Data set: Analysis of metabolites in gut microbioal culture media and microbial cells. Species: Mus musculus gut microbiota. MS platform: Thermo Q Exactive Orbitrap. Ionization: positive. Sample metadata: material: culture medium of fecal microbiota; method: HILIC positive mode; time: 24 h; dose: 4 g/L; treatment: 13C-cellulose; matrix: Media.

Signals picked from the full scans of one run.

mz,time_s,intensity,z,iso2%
483.2549,456,6.5e5,-,-
364.1579,456,5.3e5,-,-
144.0807,456,4.6e5,-,-
434.0608,456,4.5e5,-,-
182.3273,456,4.4e5,-,-
121.0649,457,2.5e6,-,-
314.1340,457,1.3e6,-,-
191.1109,457,1.2e6,-,-
91.0548,457,9.0e5,-,-
166.0498,457,7.0e5,-,-
193.0605,457,6.9e5,-,-
359.1230,457,4.6e5,-,-
420.2113,457,4.6e5,-,-
331.1604,459,2.0e6,-,-
241.1291,459,1.6e6,-,-
182.1461,459,1.1e6,-,-
165.0617,459,7.7e5,-,-
165.0471,459,7.1e5,-,-
182.0672,459,6.8e5,-,-
90.1112,459,6.7e5,-,-
215.0811,459,5.7e5,-,-
473.1752,459,5.4e5,-,-
149.0708,459,4.9e5,-,-
341.1812,459,4.5e5,-,-
272.0073,459,4.4e5,-,-
231.0907,460,2.9e6,-,-
363.1541,460,2.0e6,-,-
134.0600,460,1.7e6,-,-
182.0146,460,1.2e6,-,-
302.1339,460,1.1e6,-,-
214.0821,460,8.8e5,-,-
135.0668,460,8.1e5,-,-
364.1164,460,8.0e5,-,-
182.1016,460,7.9e5,-,-
217.1543,460,6.5e5,-,-
319.0952,460,5.9e5,-,-
299.0182,460,5.4e5,-,-
165.0601,460,5.4e5,-,-
213.0868,460,4.7e5,-,-
351.1756,460,4.4e5,-,-
183.0953,461,4.6e6,-,-
118.0653,461,2.4e6,-,-
182.0880,461,2.2e6,-,-
162.1123,461,1.6e6,-,-
310.1754,461,1.2e6,-,-
165.0657,461,8.7e5,-,-
348.1756,461,6.4e5,-,-
167.0615,461,6.2e5,-,-
305.0585,461,6.1e5,-,-
245.1492,461,5.5e5,-,-
160.1258,461,5.5e5,-,-
372.1870,461,5.2e5,-,-
190.1072,463,3.1e6,-,-
367.1160,463,2.3e6,-,-
222.0968,463,2.1e6,-,-
88.0762,463,1.6e6,-,-
240.1339,463,1.2e6,-,-
398.0501,463,1.2e6,-,-
150.0549,463,9.2e5,-,-
137.0596,463,9.1e5,-,-
291.6256,463,9.1e5,-,-
182.0170,463,8.9e5,-,-
419.2019,463,8.7e5,-,-
182.1483,463,8.6e5,-,-
508.0862,463,8.4e5,-,-
276.0644,463,7.7e5,-,-
196.0602,463,7.1e5,-,-
278.1153,463,6.2e5,-,-
398.2020,463,5.6e5,-,-
349.1056,463,5.3e5,-,-
389.2020,463,4.7e5,-,-
345.2235,463,4.5e5,-,-
256.0811,464,2.1e6,-,-
102.0917,464,1.8e6,-,-
303.2020,464,1.7e6,-,-
367.0984,464,1.6e6,-,-
275.1054,464,1.5e6,-,-
226.1545,464,1.2e6,-,-
257.1240,464,9.0e5,-,-
169.0970,464,8.7e5,-,-
268.1398,464,7.3e5,-,-
240.0355,464,7.1e5,-,-
125.0710,464,6.2e5,-,-
391.1815,464,5.8e5,-,-
400.0568,464,5.7e5,-,-
243.1336,464,4.9e5,-,-
168.0765,464,4.7e5,-,-
294.1080,464,4.5e5,-,-
115.0868,466,4.7e6,-,-
255.1447,466,3.3e6,-,-
212.1018,466,3.1e6,-,-
261.1223,466,2.5e6,-,-
76.0949,466,2.5e6,-,-
124.0394,466,2.2e6,-,-
291.1004,466,1.6e6,-,-
70.0659,466,1.5e6,-,-
225.1229,466,1.4e6,-,-
226.1183,466,1.3e6,-,-
465.1969,466,1.2e6,-,-
93.1212,466,1.1e6,-,-
